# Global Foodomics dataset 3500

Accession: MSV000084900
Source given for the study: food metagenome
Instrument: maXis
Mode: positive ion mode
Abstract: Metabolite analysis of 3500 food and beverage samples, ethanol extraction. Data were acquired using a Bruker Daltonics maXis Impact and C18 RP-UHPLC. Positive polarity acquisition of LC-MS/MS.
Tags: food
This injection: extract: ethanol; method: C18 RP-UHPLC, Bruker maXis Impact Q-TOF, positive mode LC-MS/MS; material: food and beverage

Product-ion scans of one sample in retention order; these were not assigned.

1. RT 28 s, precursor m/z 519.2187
160.076 100
161.078 14
177.102 11
186.089 2

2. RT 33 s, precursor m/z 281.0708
262.107 100
218.081 41
201.081 21
173.090 19
200.072 18
158.996 17
263.113 17
177.008 15
244.097 14
98.976 12
216.101 11
162.055 11
234.075 9
128.985 9
189.006 9
120.079 8
137.060 8
206.080 7
219.080 7
202.084 7
190.088 6
237.027 6
110.974 6
219.019 6
152.021 5
170.998 5
217.076 5

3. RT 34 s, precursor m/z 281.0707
262.107 100
218.080 74
263.112 18
158.996 14
177.005 12
200.073 12
219.082 12
98.976 11
244.096 11
137.061 10
128.986 9
206.083 9
162.055 8
234.073 8
109.028 7
216.102 7
127.039 7
172.086 7
120.081 7
219.017 6
156.065 6
110.974 5
189.008 5
191.041 5
99.043 5
190.085 5
233.112 5
237.030 5
201.083 4
202.081 4
85.029 4
145.049 4

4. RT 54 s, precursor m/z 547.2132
188.071 100
205.097 30
189.072 12
146.060 9
159.092 3
206.102 3

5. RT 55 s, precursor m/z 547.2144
188.070 100
205.097 27
189.073 14
146.059 9
206.101 4
159.093 4
144.083 3

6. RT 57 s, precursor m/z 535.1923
188.070 100
353.085 25
205.097 24
189.073 12
146.059 10
185.042 6
354.090 4
144.080 3
159.092 3
200.044 3
191.031 3
206.102 3

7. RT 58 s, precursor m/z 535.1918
188.070 100
353.083 34
205.097 23
189.073 16
146.061 8
185.042 7
354.090 6
191.035 5
206.095 5
200.044 3
159.089 2
281.071 2

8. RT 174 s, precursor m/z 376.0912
177.054 100
145.027 25
195.064 21
178.057 10
237.027 9
287.046 9
185.040 8
219.018 6
146.032 6
196.068 5
149.059 4
158.997 4
201.006 4
117.034 4
163.039 3
179.026 3
230.105 2

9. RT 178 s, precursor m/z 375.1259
375.125 100
177.053 29
199.093 15
145.030 15
195.064 9
237.034 7
178.057 6
149.060 6
186.989 5

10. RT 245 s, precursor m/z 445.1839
445.182 100
127.037 46
103.040 27
145.051 18
99.042 10
323.083 9
85.030 7
128.043 7
341.088 6
105.071 5

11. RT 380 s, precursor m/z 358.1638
156.036 100
131.002 38
149.012 38
167.023 26
277.135 24
335.185 21
358.164 21
177.010 19
228.058 18
158.993 17
311.065 16
191.029 15
98.975 12
147.028 12
189.006 12
237.064 11
217.035 11
293.061 11
317.180 10
221.033 10
127.038 10
195.011 9
261.030 9
128.024 9
116.988 8
110.976 8
101.026 7
121.104 7
237.027 6
219.016 6
97.030 6
227.023 6
165.041 6
201.006 6
126.023 6
143.003 6

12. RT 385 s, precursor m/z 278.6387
184.073 100
124.999 48
180.958 24
240.099 23
104.109 17
154.943 16
216.978 16
86.098 15
166.064 14
110.974 12
172.951 11
198.966 11
190.963 10
181.025 10
118.920 10
162.948 9
131.000 9
146.995 9
184.045 8
139.029 8
